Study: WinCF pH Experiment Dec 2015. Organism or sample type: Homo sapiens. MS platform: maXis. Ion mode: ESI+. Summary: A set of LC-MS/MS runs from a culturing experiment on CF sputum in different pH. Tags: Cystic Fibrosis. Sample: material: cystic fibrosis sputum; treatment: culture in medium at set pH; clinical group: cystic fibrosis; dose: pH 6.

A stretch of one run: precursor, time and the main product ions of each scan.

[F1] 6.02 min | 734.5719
164.9272;103 | 171.0643;106 | 184.0720;1000 | 185.0784;180 | 186.0858;96 | 296.2320;86 | 313.2661;86 | 354.1515;89 | 592.7078;113 | 734.5712;117

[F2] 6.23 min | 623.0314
227.9181;255 | 386.1871;303 | 415.9691;294 | 470.7426;320 | 478.9862;242 | 498.9996;242 | 524.0178;264 | 540.0068;545 | 558.0147;260 | 623.0305;1000

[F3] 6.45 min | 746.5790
102.0534;112 | 104.1099;136 | 127.0689;102 | 184.0723;1000 | 185.0621;130 | 362.2479;141 | 466.8432;110 | 574.8456;104 | 592.1320;122 | 605.5483;200

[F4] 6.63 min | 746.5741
104.1099;101 | 109.1032;85 | 184.0709;1000 | 413.2573;85 | 458.9268;85 | 604.6196;85 | 605.5419;235 | 606.5491;113 | 608.5657;88 | 615.1400;104

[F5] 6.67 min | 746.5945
184.0725;1000 | 274.0577;106 | 282.2733;106 | 339.2210;109 | 420.9507;95 | 424.1790;99 | 577.5179;102 | 605.5621;411 | 606.5519;152 | 656.5950;106

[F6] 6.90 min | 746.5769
184.0716;1000 | 185.0717;204 | 204.0844;88 | 308.2990;146 | 321.2360;88 | 548.0504;98 | 605.5436;253 | 606.5408;203 | 626.7606;88 | 683.5211;87

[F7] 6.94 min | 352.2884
46.0230;149 | 124.9966;101 | 184.0718;1000 | 185.0756;136 | 208.1996;94 | 214.9161;121 | 264.2661;561 | 265.2738;163 | 293.2065;108 | 312.1972;101

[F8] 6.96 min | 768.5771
131.0910;105 | 184.0733;1000 | 185.0780;107 | 188.1496;109 | 194.9977;162 | 222.1124;114 | 253.2770;114 | 432.3282;102 | 467.3415;95 | 581.5135;109

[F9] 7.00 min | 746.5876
125.0001;70 | 184.0716;1000 | 185.0771;192 | 263.1310;68 | 295.2336;72 | 546.9154;79 | 603.5483;77 | 605.5466;303 | 606.5614;110 | 633.6573;73

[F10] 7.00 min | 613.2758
231.9967;120 | 293.2014;148 | 301.1437;254 | 333.2282;167 | 334.8087;138 | 335.1227;1000 | 336.1294;307 | 359.0426;138 | 468.7778;163 | 610.3320;134

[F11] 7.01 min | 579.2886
184.0709;188 | 189.0095;108 | 221.9879;113 | 301.1399;1000 | 302.1417;387 | 303.1429;96 | 332.1804;98 | 382.2010;115 | 479.3299;111 | 519.3094;96

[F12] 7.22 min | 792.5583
184.0728;1000 | 185.0748;223 | 247.2360;65 | 265.2514;68 | 339.2891;98 | 605.5486;284 | 606.5535;187 | 608.5701;70 | 788.6107;111 | 789.6171;85

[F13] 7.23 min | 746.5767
138.0547;71 | 184.0730;1000 | 185.0730;52 | 308.2998;57 | 422.8493;50 | 482.3073;49 | 603.5363;55 | 605.5481;195 | 606.5511;190 | 629.2666;49

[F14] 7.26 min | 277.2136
105.0715;143 | 121.0305;311 | 130.0757;110 | 136.9940;120 | 149.0236;1000 | 150.0287;233 | 152.9500;101 | 161.0620;120 | 175.1101;92 | 225.1059;105

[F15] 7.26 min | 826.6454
184.0721;1000 | 184.1105;63 | 185.0741;75 | 204.0829;150 | 318.0977;66 | 366.1278;76 | 541.0967;63 | 565.5561;114 | 608.9775;66 | 642.5948;66

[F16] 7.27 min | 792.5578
184.0723;1000 | 185.0749;215 | 186.0765;128 | 254.8265;63 | 341.3051;80 | 422.2691;89 | 605.5463;324 | 606.5191;79 | 606.5596;241 | 651.5232;68

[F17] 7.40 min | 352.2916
66.9541;134 | 152.9253;109 | 179.1392;118 | 184.0718;1000 | 185.0756;123 | 213.2088;111 | 244.1294;120 | 264.2653;741 | 265.2699;261 | 269.0847;123

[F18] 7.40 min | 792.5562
124.9956;60 | 184.0726;1000 | 185.0750;128 | 311.2530;53 | 341.3010;64 | 605.5498;293 | 606.5546;203 | 651.5335;69 | 664.9340;53 | 789.6166;57

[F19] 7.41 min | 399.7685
95.0898;185 | 184.0693;210 | 249.1655;163 | 261.1582;150 | 277.9714;150 | 321.2114;205 | 331.2152;258 | 339.2201;1000 | 340.2299;245 | 372.1905;177

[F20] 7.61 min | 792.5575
184.0720;1000 | 185.0742;176 | 186.0769;106 | 352.2800;34 | 421.2891;35 | 605.5473;247 | 606.5581;151 | 607.5626;37 | 651.5382;35 | 652.5318;40

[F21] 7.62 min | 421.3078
124.9986;311 | 149.0272;177 | 158.0388;216 | 163.0134;198 | 280.7522;232 | 293.6849;203 | 295.1948;229 | 313.1991;232 | 339.2180;1000 | 339.3526;198

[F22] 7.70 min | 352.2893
125.0934;123 | 149.1308;112 | 184.0725;1000 | 184.1329;116 | 185.0727;211 | 264.1217;116 | 264.2656;884 | 265.2686;263 | 288.1412;117 | 293.2108;117

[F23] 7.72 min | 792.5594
125.0006;57 | 184.0722;1000 | 185.0750;153 | 186.0768;55 | 265.2558;44 | 339.2948;43 | 605.5519;224 | 606.5486;99 | 651.5357;59 | 789.6213;55

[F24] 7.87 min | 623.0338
146.9812;588 | 168.0641;538 | 329.2016;513 | 354.0989;622 | 356.9476;487 | 477.9990;546 | 540.0038;1000 | 602.0263;479 | 611.3195;487 | 623.0374;992

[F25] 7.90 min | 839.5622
124.9978;198 | 184.0718;1000 | 204.1066;118 | 408.3091;136 | 579.5393;259 | 599.5046;138 | 756.5466;136 | 783.5698;154 | 836.6241;138 | 837.5926;142

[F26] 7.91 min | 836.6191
144.0628;120 | 184.0723;1000 | 185.0785;128 | 204.0847;153 | 361.2743;121 | 539.4096;84 | 575.4990;120 | 579.5293;132 | 834.5129;83 | 836.6205;96

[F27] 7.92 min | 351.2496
99.0633;79 | 125.0001;237 | 148.0966;94 | 166.0638;79 | 184.0721;1000 | 185.0737;81 | 189.0668;79 | 198.0965;102 | 264.2684;449 | 331.2243;109

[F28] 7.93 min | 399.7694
184.0718;1000 | 237.9907;203 | 253.1410;206 | 264.2638;747 | 305.2847;227 | 313.1978;230 | 331.1594;209 | 339.2199;610 | 357.2310;256 | 390.2959;206

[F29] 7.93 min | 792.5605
184.0726;1000 | 185.0764;184 | 352.2842;51 | 605.5477;209 | 606.5582;139 | 607.5589;72 | 651.5290;57 | 653.5511;43 | 789.6139;48 | 790.6257;33

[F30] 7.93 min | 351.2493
97.0478;93 | 113.0542;122 | 113.0732;99 | 117.0734;119 | 124.9970;225 | 184.0733;1000 | 185.0798;117 | 262.1966;95 | 264.2643;256 | 266.2779;108

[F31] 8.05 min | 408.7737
110.1040;147 | 125.0000;175 | 184.0711;1000 | 195.0613;165 | 266.1155;171 | 296.2111;147 | 313.2023;327 | 327.1702;221 | 331.2135;208 | 337.1868;188

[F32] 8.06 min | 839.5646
101.0077;176 | 113.1302;162 | 184.0720;1000 | 185.0757;187 | 186.0720;159 | 579.5383;305 | 580.5455;238 | 756.5872;146 | 782.5595;254 | 823.6705;132

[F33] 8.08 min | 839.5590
125.0022;107 | 146.9810;107 | 184.0725;1000 | 185.0751;110 | 579.5367;303 | 580.5504;165 | 723.5040;202 | 782.5563;228 | 784.5800;105 | 837.6118;107

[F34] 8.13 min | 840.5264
184.0733;1000 | 185.0782;158 | 204.0856;153 | 283.1820;147 | 465.2805;160 | 468.9195;138 | 579.5312;386 | 655.5490;133 | 782.5650;255 | 836.6136;203

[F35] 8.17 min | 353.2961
110.0998;67 | 113.0795;71 | 123.0585;80 | 125.0013;149 | 148.0847;69 | 184.0709;1000 | 228.0320;89 | 264.2665;222 | 264.3110;85 | 265.2657;186

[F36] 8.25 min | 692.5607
183.1201;78 | 184.0721;1000 | 185.0743;266 | 186.0857;83 | 204.0868;98 | 266.2746;67 | 291.1151;75 | 322.1808;64 | 339.2318;81 | 443.1542;75

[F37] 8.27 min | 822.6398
162.9571;107 | 184.0715;1000 | 185.0727;127 | 204.0882;186 | 263.0762;103 | 520.3339;105 | 614.2772;108 | 633.6376;88 | 643.6001;100 | 734.5674;120

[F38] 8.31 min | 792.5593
124.9993;29 | 184.0729;1000 | 185.0769;148 | 186.0755;40 | 339.2814;41 | 605.5486;172 | 606.5535;48 | 651.5336;40 | 652.5408;28 | 789.6174;67

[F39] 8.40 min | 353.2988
96.0925;70 | 113.0803;71 | 124.9979;121 | 184.0720;1000 | 185.0744;253 | 190.1344;75 | 208.2025;70 | 252.1740;70 | 264.2658;287 | 265.2729;110

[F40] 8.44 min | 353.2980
113.0770;91 | 125.0001;67 | 184.0726;1000 | 185.0762;80 | 256.2542;67 | 264.2662;408 | 265.2722;130 | 279.1491;55 | 310.1074;54 | 351.2506;57

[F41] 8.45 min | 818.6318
159.0727;79 | 184.0731;1000 | 185.0735;180 | 279.1026;82 | 313.2133;92 | 391.2156;99 | 756.5630;108 | 757.4962;112 | 760.5806;268 | 761.4761;78

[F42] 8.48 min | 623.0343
149.0200;251 | 184.0657;239 | 189.0260;260 | 205.1049;260 | 250.1831;251 | 265.1763;268 | 339.2210;268 | 413.2573;280 | 547.9623;326 | 623.0364;1000

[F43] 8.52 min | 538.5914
111.1201;108 | 184.0736;106 | 239.9543;119 | 282.3232;172 | 283.3192;93 | 286.3073;218 | 306.1397;93 | 339.2123;100 | 339.2500;136 | 538.5899;1000

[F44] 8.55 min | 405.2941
124.9967;143 | 161.1276;122 | 166.0575;122 | 170.0647;131 | 171.1396;141 | 184.0720;1000 | 243.1614;195 | 264.2674;394 | 321.2325;154 | 403.2677;129

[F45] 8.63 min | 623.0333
184.0764;566 | 216.9288;535 | 301.1449;596 | 301.2154;627 | 340.1589;576 | 392.1520;657 | 393.9491;606 | 456.0002;586 | 477.9857;838 | 623.0297;1000

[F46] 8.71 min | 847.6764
138.0500;88 | 184.0723;1000 | 185.0726;94 | 186.0722;167 | 204.0867;282 | 205.0923;91 | 283.0083;91 | 366.1373;94 | 539.5901;88 | 788.6092;114

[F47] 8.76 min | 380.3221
111.1119;98 | 143.1480;128 | 184.0716;1000 | 185.0674;98 | 186.1696;91 | 264.2647;602 | 265.2731;153 | 303.2179;101 | 349.2821;99 | 363.1106;118

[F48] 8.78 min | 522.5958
99.0812;109 | 131.0842;110 | 166.9166;109 | 184.0744;160 | 229.1532;138 | 248.1213;99 | 317.1728;101 | 424.2114;114 | 474.3551;92 | 522.5961;1000

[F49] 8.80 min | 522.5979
134.0182;151 | 146.9788;155 | 164.1494;141 | 177.1334;194 | 180.9584;131 | 185.0702;148 | 268.2914;155 | 385.2617;138 | 423.3358;136 | 522.5973;1000

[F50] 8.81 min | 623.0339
177.1123;335 | 266.2584;341 | 291.2135;405 | 293.2116;358 | 305.1458;358 | 354.9411;393 | 367.1754;370 | 415.0411;347 | 540.0009;636 | 623.0392;1000

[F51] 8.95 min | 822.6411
125.0024;127 | 181.1939;130 | 184.0724;1000 | 185.0748;189 | 204.0833;257 | 317.0775;125 | 366.1467;114 | 563.4968;112 | 620.5951;114 | 642.5659;112

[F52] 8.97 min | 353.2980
99.0619;140 | 125.0004;158 | 131.0866;225 | 184.0721;1000 | 208.1797;151 | 216.9201;163 | 230.1405;229 | 264.2656;688 | 265.2694;294 | 351.1751;145

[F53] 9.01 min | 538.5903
123.1159;63 | 150.0846;48 | 179.1791;47 | 269.2966;47 | 282.3099;52 | 286.3118;97 | 493.3493;64 | 509.3729;49 | 520.5779;76 | 538.5909;1000

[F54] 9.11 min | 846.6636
110.0729;116 | 161.1202;122 | 179.1102;132 | 183.7800;172 | 184.0716;1000 | 185.0758;225 | 204.0890;138 | 315.0880;136 | 362.9560;114 | 677.5685;114

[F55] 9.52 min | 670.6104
70.9045;130 | 111.0741;137 | 124.0884;126 | 163.1018;128 | 165.1142;226 | 167.0401;141 | 168.0693;130 | 219.0185;132 | 286.3122;130 | 670.6151;1000

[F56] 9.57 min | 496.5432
123.0453;80 | 138.9084;86 | 156.0558;101 | 254.2794;117 | 258.2747;141 | 268.2977;118 | 272.2909;111 | 337.1516;84 | 494.5581;183 | 496.5479;1000

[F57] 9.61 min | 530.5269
110.0728;65 | 121.0688;63 | 124.0440;63 | 191.1416;66 | 217.1424;65 | 257.2405;80 | 391.1759;67 | 528.4240;87 | 528.5505;76 | 530.5229;1000

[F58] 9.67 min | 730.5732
167.0990;91 | 184.0724;1000 | 184.2111;93 | 329.2159;96 | 339.2878;266 | 587.5361;90 | 587.6364;86 | 589.5577;261 | 590.5574;151 | 591.5711;88

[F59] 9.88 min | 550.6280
123.0783;63 | 197.0376;57 | 205.0078;60 | 270.2695;71 | 303.1141;57 | 335.2560;63 | 508.5443;1000 | 509.5430;310 | 510.5574;67 | 550.6342;485

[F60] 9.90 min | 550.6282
102.1277;86 | 192.1325;107 | 277.0274;131 | 282.3209;116 | 286.1405;85 | 316.1931;102 | 492.5512;123 | 508.5443;1000 | 509.5490;210 | 550.6270;304

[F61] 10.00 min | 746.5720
184.0715;1000 | 185.0765;73 | 267.2618;41 | 341.3001;48 | 603.5306;160 | 604.5283;41 | 605.5508;220 | 606.5552;146 | 607.5627;71 | 744.5988;41

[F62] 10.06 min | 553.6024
263.0766;115 | 333.3086;106 | 355.0674;120 | 492.5512;192 | 508.5453;1000 | 509.5478;498 | 510.5524;138 | 550.6248;286 | 551.6319;174 | 553.6091;195

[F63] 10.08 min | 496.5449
123.0387;153 | 124.1215;162 | 176.0573;174 | 245.1181;155 | 268.2912;183 | 269.2998;231 | 286.3051;248 | 478.5355;185 | 494.5645;164 | 496.5433;1000

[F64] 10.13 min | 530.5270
98.9190;110 | 124.0908;153 | 138.1036;114 | 247.1641;114 | 373.3760;112 | 484.2386;144 | 485.4467;172 | 488.4472;112 | 528.5487;146 | 530.5264;1000

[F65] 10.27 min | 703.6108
181.1324;65 | 184.0725;1000 | 185.0772;73 | 207.0969;68 | 399.3336;71 | 644.5943;100 | 701.5754;89 | 701.6130;84 | 701.7170;73 | 703.6189;179

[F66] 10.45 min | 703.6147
117.0947;124 | 184.0711;1000 | 208.8939;118 | 641.5938;166 | 642.5643;133 | 644.5925;270 | 701.5356;139 | 701.5704;136 | 701.6714;112 | 703.6187;468

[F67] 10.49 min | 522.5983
109.1032;138 | 124.0903;196 | 125.0803;126 | 165.1572;132 | 177.1654;130 | 405.2347;124 | 457.2592;136 | 520.4222;126 | 520.5499;209 | 522.5976;1000

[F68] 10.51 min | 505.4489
119.0866;518 | 226.9498;467 | 232.8908;401 | 256.2614;489 | 279.1523;467 | 284.3011;533 | 431.3740;460 | 439.1252;401 | 471.3078;445 | 503.4029;1000

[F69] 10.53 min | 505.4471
122.0944;727 | 135.0047;831 | 162.9948;792 | 256.2591;987 | 258.2263;740 | 269.2277;805 | 275.2727;1000 | 299.1673;779 | 344.2031;935 | 503.3351;831

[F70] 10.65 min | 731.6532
135.0070;54 | 146.9799;104 | 184.0724;1000 | 185.0733;92 | 262.1512;57 | 312.0808;50 | 319.2682;64 | 671.5895;64 | 729.6118;72 | 731.6533;92

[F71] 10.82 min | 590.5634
191.1252;185 | 193.0087;267 | 232.9088;192 | 252.2718;190 | 284.2972;192 | 473.4721;208 | 587.5488;274 | 588.3884;179 | 588.5542;331 | 590.5638;1000

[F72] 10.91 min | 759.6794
174.1457;55 | 184.0717;1000 | 510.5626;73 | 697.4767;71 | 756.5600;68 | 756.6629;53 | 757.5508;67 | 757.6195;52 | 757.6729;55 | 759.6867;117

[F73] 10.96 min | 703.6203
110.0749;188 | 133.0900;202 | 184.0718;1000 | 226.9513;202 | 286.0597;245 | 389.3028;202 | 700.6460;228 | 701.5861;410 | 701.6575;311 | 703.6227;510

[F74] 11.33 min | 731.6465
137.1100;104 | 149.0948;98 | 184.0721;1000 | 325.1449;94 | 339.2866;132 | 377.2302;85 | 402.2655;108 | 511.5592;94 | 728.6315;87 | 729.6382;105

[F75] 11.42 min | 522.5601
118.0887;80 | 164.9271;91 | 200.9467;75 | 209.0811;77 | 221.0086;75 | 272.3062;92 | 343.1864;93 | 429.2995;77 | 520.4901;105 | 522.5598;1000

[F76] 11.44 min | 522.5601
134.0895;89 | 149.1266;73 | 151.1043;75 | 216.9240;73 | 296.3309;85 | 379.2993;71 | 392.1728;80 | 477.2038;73 | 520.5721;113 | 522.5597;1000

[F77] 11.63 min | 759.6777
184.0723;1000 | 185.0748;147 | 359.0386;69 | 510.5566;71 | 551.5021;79 | 573.4900;80 | 697.4837;64 | 756.5495;63 | 757.6583;69 | 759.6779;125

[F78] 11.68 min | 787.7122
124.0848;226 | 184.0718;1000 | 185.0783;128 | 488.8868;84 | 510.5561;82 | 539.7564;82 | 783.5712;98 | 784.6135;86 | 785.6863;112 | 787.7078;93

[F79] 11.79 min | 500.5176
158.9633;99 | 162.9925;116 | 196.8647;78 | 198.9958;83 | 267.1251;88 | 369.1664;76 | 435.3174;78 | 465.3450;74 | 498.4844;74 | 500.5126;1000

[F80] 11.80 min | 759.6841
146.9816;132 | 184.0713;1000 | 185.0750;82 | 573.4895;91 | 697.4760;74 | 698.4806;54 | 756.5558;50 | 757.6453;132 | 757.6915;77 | 759.6759;82

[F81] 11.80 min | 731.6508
96.9303;102 | 125.1286;112 | 155.0170;103 | 184.0727;1000 | 270.9792;103 | 422.9839;102 | 669.5750;159 | 729.5811;171 | 729.6279;223 | 731.6494;236

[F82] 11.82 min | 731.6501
136.0534;137 | 146.9862;134 | 184.0734;1000 | 184.0964;151 | 197.1524;119 | 295.1759;148 | 340.2874;169 | 728.6440;187 | 729.5951;308 | 731.6476;410

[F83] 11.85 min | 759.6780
104.1098;59 | 146.9798;103 | 184.0714;1000 | 234.9012;62 | 573.4841;60 | 574.4880;63 | 623.3661;75 | 756.5625;134 | 757.6475;99 | 759.6801;162

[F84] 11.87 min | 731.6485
155.1804;57 | 184.0731;1000 | 185.0755;79 | 186.1290;56 | 216.9256;64 | 339.2828;109 | 340.3059;71 | 729.6296;96 | 731.6382;76 | 731.6481;136

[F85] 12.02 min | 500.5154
120.9898;138 | 151.0966;138 | 204.0664;158 | 250.0094;129 | 331.1911;167 | 356.8152;129 | 365.1964;162 | 445.3654;132 | 485.3755;151 | 500.5162;1000

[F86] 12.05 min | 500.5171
120.9853;135 | 124.0901;140 | 150.0987;162 | 162.9946;209 | 218.0889;127 | 245.0582;124 | 283.1076;153 | 315.1875;176 | 497.6044;131 | 500.5176;1000

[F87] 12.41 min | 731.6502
93.0750;92 | 111.0910;101 | 125.0803;117 | 184.0731;1000 | 223.1122;92 | 339.2903;102 | 688.6404;119 | 729.6127;138 | 729.6288;163 | 731.6489;247

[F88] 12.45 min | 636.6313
132.0123;114 | 250.2473;126 | 252.2629;178 | 264.2677;1000 | 265.2686;301 | 266.2263;169 | 282.2789;125 | 308.8907;125 | 618.6210;135 | 634.6080;114

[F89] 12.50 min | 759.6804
184.0730;1000 | 574.4893;72 | 688.6257;252 | 689.6335;106 | 697.4704;158 | 699.6599;83 | 756.5352;87 | 757.5587;95 | 757.6342;176 | 759.6758;292

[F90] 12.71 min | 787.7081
123.0895;101 | 124.0870;151 | 125.0757;102 | 133.0878;101 | 184.0708;1000 | 185.0763;114 | 362.9291;102 | 724.4971;108 | 785.6793;180 | 787.7079;162

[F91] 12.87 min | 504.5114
109.1008;91 | 112.0923;123 | 124.0826;87 | 217.1041;103 | 263.1854;96 | 437.2228;90 | 459.3460;123 | 468.3038;145 | 501.5555;88 | 504.5124;1000

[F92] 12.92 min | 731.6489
125.0068;174 | 184.0734;1000 | 322.8737;155 | 324.9308;153 | 339.2903;250 | 352.9054;176 | 684.5579;157 | 729.6465;296 | 731.6433;176 | 731.6586;326

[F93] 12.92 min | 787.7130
124.1172;189 | 158.9699;181 | 164.0066;158 | 184.0725;1000 | 334.8344;192 | 472.8197;202 | 605.5730;168 | 784.5880;264 | 785.6764;223 | 787.7213;218

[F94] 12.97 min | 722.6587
175.0336;155 | 184.0724;182 | 230.1442;168 | 259.0866;192 | 325.3355;234 | 528.3129;174 | 579.5206;161 | 605.5491;211 | 606.5627;211 | 722.6579;1000

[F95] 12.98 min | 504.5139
96.9322;85 | 147.0028;90 | 153.0457;79 | 166.0957;79 | 289.1779;76 | 304.2918;76 | 476.5107;85 | 496.9186;76 | 501.5238;118 | 504.5143;1000

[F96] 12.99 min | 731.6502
184.0721;1000 | 195.0613;57 | 218.9093;61 | 301.9557;62 | 339.2878;174 | 491.8400;62 | 496.3457;76 | 685.4968;75 | 729.6053;76 | 731.6503;128

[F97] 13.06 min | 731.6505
147.9857;58 | 175.8318;52 | 184.0726;1000 | 185.0704;75 | 218.9170;88 | 339.2879;80 | 340.2876;67 | 728.2513;55 | 729.6130;53 | 731.6482;180

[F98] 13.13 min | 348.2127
138.9108;117 | 148.0865;456 | 190.1207;86 | 206.1415;250 | 207.1196;121 | 230.1384;1000 | 231.1418;239 | 232.1528;88 | 248.1462;320 | 248.1754;87

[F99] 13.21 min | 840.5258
184.0712;1000 | 185.0783;218 | 541.4896;152 | 577.5234;168 | 697.4733;166 | 782.5671;526 | 783.5695;281 | 784.5745;159 | 786.6039;388 | 840.5374;186

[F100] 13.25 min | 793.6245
124.9987;49 | 184.0725;1000 | 184.1025;46 | 185.0749;116 | 186.0775;111 | 478.3335;51 | 605.5488;160 | 606.5530;136 | 734.5693;127 | 790.6228;73

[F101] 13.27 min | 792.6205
184.0720;1000 | 185.0748;101 | 186.0753;82 | 352.2834;35 | 479.3365;39 | 504.3440;38 | 605.5500;206 | 606.5532;62 | 607.5423;44 | 789.6103;54

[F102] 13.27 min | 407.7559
163.0120;424 | 184.0699;382 | 264.2718;360 | 309.1661;287 | 313.2050;522 | 314.2093;295 | 331.2137;567 | 335.1715;250 | 337.1795;899 | 355.1913;1000

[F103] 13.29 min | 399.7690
109.1009;187 | 163.0204;242 | 293.1726;177 | 295.1902;229 | 321.2061;924 | 331.2143;314 | 333.2495;240 | 339.2208;1000 | 340.2173;394 | 357.2339;469

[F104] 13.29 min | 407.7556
163.0122;295 | 184.0729;290 | 295.1898;862 | 296.1935;401 | 313.2022;780 | 314.2073;331 | 331.2137;1000 | 335.1655;365 | 337.1801;886 | 355.1921;949

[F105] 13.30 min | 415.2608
184.0705;355 | 240.0954;277 | 313.2017;430 | 319.1915;469 | 321.2159;453 | 329.1737;306 | 331.2175;267 | 337.2031;1000 | 339.2197;350 | 362.7583;285

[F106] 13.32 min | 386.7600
209.0493;210 | 293.1701;219 | 295.1962;650 | 296.1995;222 | 298.1438;213 | 300.0105;237 | 313.2037;900 | 324.3325;277 | 331.2121;1000 | 384.1852;216

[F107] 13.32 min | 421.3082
261.1541;138 | 295.1909;146 | 313.2032;248 | 321.2085;370 | 331.2132;296 | 335.1629;298 | 339.2182;1000 | 340.2218;222 | 357.2265;199 | 358.2315;198

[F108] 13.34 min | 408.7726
184.0718;344 | 295.1895;325 | 311.1854;323 | 313.2023;1000 | 314.2065;356 | 331.2135;878 | 335.1644;413 | 337.1798;415 | 339.2393;309 | 355.1927;510

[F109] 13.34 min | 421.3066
214.9132;268 | 295.1924;231 | 321.2089;376 | 331.2123;299 | 335.1623;372 | 339.2189;1000 | 340.2244;280 | 343.1941;348 | 357.2311;525 | 419.2525;215
